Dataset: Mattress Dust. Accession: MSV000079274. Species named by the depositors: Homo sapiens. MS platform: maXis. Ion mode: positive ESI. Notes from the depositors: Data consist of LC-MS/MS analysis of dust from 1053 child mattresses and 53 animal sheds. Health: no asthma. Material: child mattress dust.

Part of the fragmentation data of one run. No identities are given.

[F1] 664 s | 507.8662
(133.086,100) / (134.089,31) / (144.077,49) / (166.089,33) / (177.111,78) / (188.102,17)
(221.137,26) / (331.173,19) / (333.190,22) / (347.165,20) / (375.192,17) / (377.212,35)
(421.246,20) / (437.230,22) / (469.357,20) / (481.265,45) / (499.360,17) / (501.339,18)

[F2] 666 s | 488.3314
(133.088,3) / (144.077,4) / (166.087,4) / (177.111,4) / (333.184,3) / (437.237,4)
(482.263,3) / (488.332,100)

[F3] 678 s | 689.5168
(687.499,2) / (689.517,100)

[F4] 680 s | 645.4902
(645.491,100) / (645.959,1)

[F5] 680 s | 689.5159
(689.515,100)

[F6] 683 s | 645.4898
(643.474,12) / (645.488,100)

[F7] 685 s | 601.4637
(601.463,100)

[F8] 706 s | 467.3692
(467.370,100)

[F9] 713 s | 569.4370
(568.382,3) / (569.436,100)

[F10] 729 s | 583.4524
(581.883,5) / (583.452,100)

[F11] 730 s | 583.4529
(283.259,5) / (583.453,100)

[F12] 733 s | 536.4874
(171.137,28) / (199.168,100) / (200.171,16) / (227.197,14)

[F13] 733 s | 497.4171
(250.256,5) / (497.416,100)

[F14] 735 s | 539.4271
(539.427,100)

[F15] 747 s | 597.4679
(595.503,4) / (597.467,100)

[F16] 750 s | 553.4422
(200.172,3) / (265.267,3) / (553.442,100)

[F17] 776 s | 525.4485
(523.431,42) / (525.448,100)

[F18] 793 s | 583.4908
(581.476,3) / (583.491,100)
